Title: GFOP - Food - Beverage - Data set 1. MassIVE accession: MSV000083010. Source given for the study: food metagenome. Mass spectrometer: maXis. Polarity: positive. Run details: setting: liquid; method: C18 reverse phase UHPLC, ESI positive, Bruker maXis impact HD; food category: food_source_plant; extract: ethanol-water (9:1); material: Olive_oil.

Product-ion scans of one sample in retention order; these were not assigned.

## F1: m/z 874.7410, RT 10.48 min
strong (>30%): 429.3720 428.3654 307.2632 167.0708 165.0911
medium (5-30%): 874.7449 872.9475 448.3896 447.3817 446.3765 445.3706 430.3740 403.3553 309.2766 308.2672 263.2413 245.2291 177.1116 166.0951 137.0601 133.0855 89.0602

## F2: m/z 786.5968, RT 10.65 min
strong (>30%): 307.2621 184.0734
medium (5-30%): 786.6013 745.4158 677.9457 677.4548 537.8401 309.2808 308.2673 307.2107 263.2350 185.0751 177.1114 147.1165
weak (<5%): 538.3331 245.2256 179.1800 161.1342 133.0909 109.1012

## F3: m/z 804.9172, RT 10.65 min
strong (>30%): 307.2640
medium (5-30%): 804.9155 789.4495 699.9670 699.4697 309.2741 308.2656 263.2336 245.2275 239.1491 195.1225 184.0730 177.1146 147.1169 133.0871
weak (<5%): 657.3784 559.3412 264.2362

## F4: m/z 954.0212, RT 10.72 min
strong (>30%): 307.2631
medium (5-30%): 309.2759 308.2675 263.2386 245.2264 239.1503 177.1129 133.0875
weak (<5%): 838.5046

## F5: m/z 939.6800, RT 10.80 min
strong (>30%): 307.2636
medium (5-30%): 816.9981 816.5026 309.2790 308.2672 263.2370 245.2262 239.1487 177.1130 133.0847
weak (<5%): 937.6926 437.2356 195.1230 166.0909 165.0899 161.1332 151.1068 109.1014 95.0855 89.0590

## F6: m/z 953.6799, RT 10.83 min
strong (>30%): 307.2633
medium (5-30%): 309.2779 308.2679 263.2376 245.2263 195.1225 177.1124 133.0860
weak (<5%): 109.1016 89.0616

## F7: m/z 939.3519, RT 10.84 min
strong (>30%): 307.2631
medium (5-30%): 309.2765 308.2671 263.2367 245.2248 133.0872
weak (<5%): 816.4985 195.1227

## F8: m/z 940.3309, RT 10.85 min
strong (>30%): 307.2635
medium (5-30%): 940.3212 817.0078 816.4945 309.2778 308.2654 263.2359 245.2256 177.1105 147.1166 133.0871
weak (<5%): 938.6934 938.1949 195.1241 121.1013 109.1032 89.0617

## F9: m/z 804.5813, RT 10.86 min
strong (>30%): 307.2633
medium (5-30%): 804.5780 789.4301 699.4551 657.3698 428.2353 309.2769 308.2668 263.2344 245.2246 177.1120 163.1529 133.0847
weak (<5%): 699.9706 569.3245 161.1326 147.1151 135.1185 89.0593

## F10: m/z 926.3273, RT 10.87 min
strong (>30%): 307.2638
medium (5-30%): 926.3152 794.4749 309.2761 308.2667 263.2371 245.2252 177.1119 133.0865 89.0608
weak (<5%): 663.3630

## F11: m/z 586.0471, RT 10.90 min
strong (>30%): 586.0479 558.0162
medium (5-30%): 559.0201 475.9953 455.9866 413.9749
weak (<5%): 393.9764

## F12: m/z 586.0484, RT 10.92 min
strong (>30%): 586.0475 558.0157
medium (5-30%): 559.0176 475.9929 455.9839
weak (<5%): 494.0105 475.9441

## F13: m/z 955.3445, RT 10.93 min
strong (>30%): 307.2635
medium (5-30%): 955.3337 953.7267 953.2310 952.7194 839.0051 838.5197 309.2772 308.2667 263.2367 245.2257 195.1238 177.1114 133.0874
weak (<5%): 109.1017 89.0614

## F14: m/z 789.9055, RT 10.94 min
strong (>30%): 307.2621 184.0742
medium (5-30%): 789.9030 745.4249 677.9588 677.4502 657.3677 537.3272 309.2762 308.2685 264.2426 263.2366 245.2312 239.1474 177.1112 175.1472 149.1318 133.0857 95.0858
weak (<5%): 482.2731 147.1158 144.0770

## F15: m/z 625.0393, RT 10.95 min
strong (>30%): 622.0289
medium (5-30%): 623.0323 540.0060

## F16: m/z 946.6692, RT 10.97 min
strong (>30%): 307.2639
medium (5-30%): 946.6608 309.2784 308.2669 263.2377 245.2272 239.1492 133.0847
weak (<5%): 839.0005 838.5195 283.1773 264.2422 177.1116

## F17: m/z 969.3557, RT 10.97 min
strong (>30%): 307.2636
medium (5-30%): 861.0299 309.2768 308.2682 263.2367 245.2262 177.1108 133.0845 89.0613
weak (<5%): 860.5219 239.1464

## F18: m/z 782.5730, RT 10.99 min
strong (>30%): 307.2642
medium (5-30%): 745.4216 677.9543 677.4483 569.3118 537.3322 515.3149 406.2123 311.2957 309.2802 308.2666 263.2359 245.2274 184.0740 177.1155 133.0878
weak (<5%): 699.4542 165.1637 123.1176 121.1042 109.1024 89.0621

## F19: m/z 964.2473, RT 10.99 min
strong (>30%): 307.2636
medium (5-30%): 962.0069 961.6713 961.3301 961.0043 525.3749 309.2780 308.2666 263.2380 245.2259 239.1498 195.1238 133.0866
weak (<5%): 962.6757 962.3474 787.5095 525.8812 264.2396 135.1169

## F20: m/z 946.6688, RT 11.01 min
strong (>30%): 307.2630
medium (5-30%): 946.6573 309.2767 308.2665 263.2371 245.2264 177.1114 133.0853 89.0605
weak (<5%): 109.1026

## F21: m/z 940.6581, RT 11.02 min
strong (>30%): 307.2630
medium (5-30%): 940.6573 816.9942 816.4929 309.2756 308.2681 263.2370 245.2242 177.1122 133.0854 89.0599
weak (<5%): 938.2018 937.7003 838.5036 817.5007 685.3765 239.1508 165.0934 109.1009

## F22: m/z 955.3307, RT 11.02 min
strong (>30%): 307.2635
medium (5-30%): 955.3315 953.7256 953.2244 839.0093 838.5084 309.2773 308.2674 283.1744 263.2371 245.2266 195.1215 177.1129 133.0862
weak (<5%): 952.7190 860.5291 264.2394 109.1006

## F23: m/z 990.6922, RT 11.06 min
strong (>30%): 307.2631 263.2360
medium (5-30%): 990.6849 883.0300 882.5347 309.2766 308.2678 264.2385 245.2287 195.1229 177.1134 133.0865 89.0614
weak (<5%): 729.4073

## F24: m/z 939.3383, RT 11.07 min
strong (>30%): 307.2638
medium (5-30%): 816.9944 816.4966 309.2770 308.2673 264.2431 263.2366 245.2266 177.1083 133.0865
weak (<5%): 937.6921 936.9846 685.3727 195.1217

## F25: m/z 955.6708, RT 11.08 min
strong (>30%): 307.2643
medium (5-30%): 955.6702 953.7325 953.2305 952.7269 860.5265 838.5082 309.2752 308.2660 263.2366 245.2275 177.1118 133.0870
weak (<5%): 839.0013 707.3961 195.1233

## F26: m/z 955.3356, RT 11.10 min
strong (>30%): 307.2641
medium (5-30%): 955.3333 953.7319 953.2276 952.7219 839.0121 838.5041 309.2771 308.2671 264.2392 263.2363 245.2266 133.0871 89.0595
weak (<5%): 685.3795 177.1122

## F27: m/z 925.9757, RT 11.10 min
strong (>30%): 307.2632
medium (5-30%): 925.9827 795.4802 794.9872 794.4838 641.3538 309.2751 308.2670 263.2380 245.2278 177.1129 133.0869 89.0608
weak (<5%): 195.1219 95.0859

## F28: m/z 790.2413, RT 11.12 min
strong (>30%): 307.2638
medium (5-30%): 790.2384 745.4160 677.9534 677.4512 309.2747 308.2677 264.2457 263.2364 245.2270 184.0739 133.0901 95.0855
weak (<5%): 537.8302 537.3353

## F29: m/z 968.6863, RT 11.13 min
strong (>30%): 307.2628
medium (5-30%): 861.0208 860.5216 309.2783 308.2672 263.2362 245.2268 195.1234 177.1139 133.0846
weak (<5%): 525.3779 264.2427 137.1320 89.0612

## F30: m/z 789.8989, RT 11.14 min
strong (>30%): 789.8983 307.2627
medium (5-30%): 746.4223 745.4249 677.9579 677.4558 537.8300 537.3330 525.2952 309.2791 308.2673 264.2412 263.2357 245.2242 184.0730 133.0842 89.0602
weak (<5%): 657.3792 541.3600 349.1874 95.0873

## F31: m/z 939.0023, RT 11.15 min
strong (>30%): 307.2630
medium (5-30%): 936.6443 838.5043 817.4922 817.0014 816.4988 309.2767 308.2652 263.2373 245.2281 177.1132 133.0855
weak (<5%): 663.3661 165.1627 163.1473 89.0608

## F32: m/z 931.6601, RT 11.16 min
strong (>30%): 307.2630
medium (5-30%): 931.6497 794.4807 309.2756 308.2667 263.2372 245.2277 195.1239 177.1125 133.0879 95.0862 89.0618
weak (<5%): 663.3678 283.1778 137.1323 109.1002

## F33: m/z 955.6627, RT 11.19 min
strong (>30%): 307.2634
medium (5-30%): 955.6656 953.7284 953.2338 952.7274 839.5176 839.0084 838.5014 685.3828 309.2777 308.2654 263.2379 245.2264 177.1116 133.0866
weak (<5%): 861.0342 89.0599

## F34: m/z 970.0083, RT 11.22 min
strong (>30%): 307.2640
medium (5-30%): 970.0086 861.0270 860.5214 707.3943 309.2757 308.2666 263.2363 245.2284 177.1117 133.0863
weak (<5%): 883.0393 729.4042 281.2481 195.1230 89.0607

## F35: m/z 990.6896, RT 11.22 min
strong (>30%): 990.6919 307.2645
medium (5-30%): 729.4088 309.2762 308.2662 264.2426 263.2380 245.2266 195.1244 177.1090 133.0873 89.0598
weak (<5%): 986.6938 883.0330 882.5326 311.2934

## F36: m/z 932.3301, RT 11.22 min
strong (>30%): 307.2634
medium (5-30%): 932.3163 930.7056 663.3668 309.2767 308.2650 263.2375 245.2249 195.1229 177.1126 161.1341 133.0865 89.0590
weak (<5%): 930.6221 663.8651 264.2379 147.1163 97.1019 95.0865

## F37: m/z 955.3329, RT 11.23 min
strong (>30%): 307.2627
medium (5-30%): 955.3338 953.7195 953.2305 952.7255 839.5170 839.0070 838.5073 309.2771 308.2680 263.2373 245.2281 177.1133 133.0859 89.0613
weak (<5%): 685.3851 264.2386 161.1326

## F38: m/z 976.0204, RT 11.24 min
strong (>30%): 976.0107 307.2630
medium (5-30%): 973.2152 861.0272 860.5144 729.4048 707.3923 309.2750 308.2672 264.2422 263.2383 245.2265 239.1506 133.0862 89.0609
weak (<5%): 972.7132 729.8977 283.1762 177.1136 163.1512 151.1510 111.1152

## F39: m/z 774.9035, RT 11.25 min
strong (>30%): 307.2647
medium (5-30%): 746.4183 745.4175 701.3854 655.4413 525.2901 515.3188 309.2795 308.2689 263.2406 245.2278 177.1126 133.0872 95.0849 93.0710 89.0596
weak (<5%): 676.4836 175.1494

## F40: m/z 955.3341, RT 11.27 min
strong (>30%): 955.3316 307.2627
medium (5-30%): 953.7258 953.2283 952.7260 860.5170 839.0081 838.5104 685.3834 309.2771 308.2672 263.2380 245.2264 239.1515 133.0866 89.0613
weak (<5%): 861.5200 861.0218 839.5105 351.2915 95.0857

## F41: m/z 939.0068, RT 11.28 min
strong (>30%): 307.2632
medium (5-30%): 936.6453 838.5072 816.9974 816.4927 309.2797 308.2665 263.2362 245.2260 177.1126 133.0871
weak (<5%): 310.2825 264.2390 123.1176

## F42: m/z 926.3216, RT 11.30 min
strong (>30%): 307.2628
medium (5-30%): 926.3195 816.9891 794.9860 794.4785 309.2736 308.2660 263.2380 245.2238 177.1130 133.0857 109.1023
weak (<5%): 816.4858 641.8547 195.1207 89.0607

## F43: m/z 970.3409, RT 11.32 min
strong (>30%): 970.3458 307.2643
medium (5-30%): 861.0186 309.2806 308.2682 263.2365 245.2252 133.0861
weak (<5%): 861.5296 860.5222 729.4028 525.3767 264.2426 177.1128 109.1021

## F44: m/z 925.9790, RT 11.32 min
strong (>30%): 925.9794 307.2639
medium (5-30%): 816.9960 816.4991 794.9675 794.4855 309.2781 308.2671 263.2371 245.2261 151.1509 133.0867
weak (<5%): 922.6462 921.9912 663.3734 161.1335 135.1141 111.1176

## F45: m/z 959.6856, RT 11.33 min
strong (>30%): 307.2640
medium (5-30%): 957.0019 956.6651 956.3362 955.9968 955.6661 707.3929 685.3832 309.2775 308.2665 263.2364 245.2253 195.1257 133.0870 89.0608
weak (<5%): 838.5129 685.8744 264.2394 246.2296 177.1144 151.1056 149.1308

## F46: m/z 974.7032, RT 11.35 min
strong (>30%): 307.2645
medium (5-30%): 971.6830 971.3426 971.0155 970.6717 861.0288 860.5244 729.4061 707.3962 309.2738 308.2660 264.2412 263.2364 245.2240 239.1448 195.1241 133.0880 89.0595
weak (<5%): 972.6683 525.8798 246.2332 177.1112

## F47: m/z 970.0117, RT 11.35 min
strong (>30%): 307.2632
medium (5-30%): 970.0075 861.5380 861.0262 860.5260 309.2776 308.2675 263.2380 245.2263 195.1251 163.1500 133.0873 109.1025
weak (<5%): 707.8888 707.3914 525.3766 289.2530 177.1127 147.1158 123.1150 89.0613

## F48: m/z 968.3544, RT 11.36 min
strong (>30%): 307.2635
medium (5-30%): 861.0142 860.5256 309.2764 308.2685 264.2400 263.2383 245.2253 177.1111 133.0859
weak (<5%): 707.3912 525.3742 289.2543 283.1788

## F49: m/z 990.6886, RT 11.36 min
strong (>30%): 990.6792 308.2647 307.2623
medium (5-30%): 882.5252 729.9088 729.4062 309.2764 263.2336 245.2283 133.0874 89.0604
weak (<5%): 987.3785 883.0357 325.2741 311.2958 283.1768 239.1459 177.1121 97.0989 95.0864

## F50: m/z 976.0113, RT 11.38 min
strong (>30%): 976.0101 307.2629
medium (5-30%): 973.7314 973.2120 972.7160 861.0243 860.5206 707.3947 309.2753 308.2657 263.2374 245.2275 177.1135 133.0858
weak (<5%): 525.8774 525.2847 283.1770 264.2354 165.1649 97.1014

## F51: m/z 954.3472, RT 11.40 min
strong (>30%): 307.2634
medium (5-30%): 952.7195 951.6665 951.3275 860.5103 839.0107 838.5077 309.2793 308.2671 263.2369 245.2272 177.1132 133.0868
weak (<5%): 861.0250 264.2395 195.1218 109.1003

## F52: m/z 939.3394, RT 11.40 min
strong (>30%): 307.2632
medium (5-30%): 937.6969 936.6566 838.5034 816.9923 816.4945 309.2738 308.2676 264.2396 263.2369 245.2277 133.0873
weak (<5%): 839.0039 817.4833 246.2331 177.1127 109.0994

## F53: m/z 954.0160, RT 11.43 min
strong (>30%): 307.2628
medium (5-30%): 951.9895 951.6633 951.1953 861.0219 860.5243 839.0081 838.5041 309.2737 308.2675 283.1752 264.2363 263.2380 245.2258 239.1508 133.0857
weak (<5%): 327.1994 281.2480 195.1217 177.1141 175.1481 95.0858

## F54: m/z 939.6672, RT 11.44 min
strong (>30%): 307.2630
medium (5-30%): 937.6911 936.9866 936.6432 839.0091 838.5067 816.9979 816.4964 309.2771 308.2675 263.2372 245.2275 133.0853
weak (<5%): 937.3234 936.3217 264.2400 179.1436 177.1116 147.1173

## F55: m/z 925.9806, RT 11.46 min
strong (>30%): 925.9773 307.2626
medium (5-30%): 922.9800 816.9906 816.4869 795.4777 794.9797 794.4818 663.3723 309.2772 308.2658 264.2419 263.2370 245.2285 177.1140 175.1484 137.1331 133.0870
weak (<5%): 922.6522

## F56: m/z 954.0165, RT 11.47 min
strong (>30%): 307.2626
medium (5-30%): 951.9932 951.6738 951.3266 861.0226 860.5211 839.5098 839.0103 838.5078 309.2780 308.2680 264.2392 263.2367 245.2254 177.1107 133.0865
weak (<5%): 951.1944 861.5192 707.3969 195.1244 111.1175 89.0599

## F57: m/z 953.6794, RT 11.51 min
strong (>30%): 307.2633 263.2371
medium (5-30%): 951.7153 951.3238 951.1969 950.6884 839.0135 838.5124 309.2780 308.2652 264.2406 245.2272 195.1238 177.1120 133.0870
weak (<5%): 951.6731 950.8937 861.0303 860.5176 839.5111 166.0910 97.1003

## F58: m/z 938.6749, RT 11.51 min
strong (>30%): 307.2644
medium (5-30%): 936.6299 839.5099 839.0105 838.5056 817.4937 816.9996 816.4947 685.3859 309.2766 308.2661 263.2378 245.2287 149.1339 133.0864
weak (<5%): 936.3259 663.3641 503.3692 177.1106

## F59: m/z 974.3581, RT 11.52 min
strong (>30%): 307.2630
medium (5-30%): 972.7081 971.6817 971.3452 971.0092 970.6811 970.3425 970.0078 860.5133 787.5192 729.4094 525.3821 309.2749 308.2673 264.2411 263.2362 245.2259 239.1514 133.0855 123.1160
weak (<5%): 861.0255 729.9126

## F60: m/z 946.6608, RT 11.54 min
strong (>30%): 946.6564 307.2637
medium (5-30%): 860.5193 817.0009 816.4899 685.3865 663.3695 309.2747 308.2650 263.2356 245.2270 195.1255 133.0875 123.1157 121.1011 111.1178 109.1025 95.0848 89.0607
weak (<5%): 838.5091 685.8798 177.1123

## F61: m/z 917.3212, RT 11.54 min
strong (>30%): 917.3127 307.2642
medium (5-30%): 915.6791 794.9866 641.3579 619.3410 481.3493 309.2787 308.2676 264.2396 263.2368 246.2290 245.2252 177.1131 133.0854 89.0598
weak (<5%): 909.6619 817.8968

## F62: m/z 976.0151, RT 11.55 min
strong (>30%): 976.0118 307.2630 263.2366
medium (5-30%): 974.2247 973.7291 973.2266 972.7150 861.0156 860.5283 707.3903 309.2753 308.2673 283.1717 264.2426 245.2261 177.1134 151.1045 133.0871 95.0862 89.0614
weak (<5%): 283.2617 239.1448

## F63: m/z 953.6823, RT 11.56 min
strong (>30%): 307.2632
medium (5-30%): 951.6492 951.3324 951.2018 860.5276 839.0073 838.5041 707.4003 309.2718 308.2677 263.2370 245.2264 239.1499 177.1127 133.0852
weak (<5%): 685.3787 310.2887 264.2403 161.1337 149.1335 95.0887
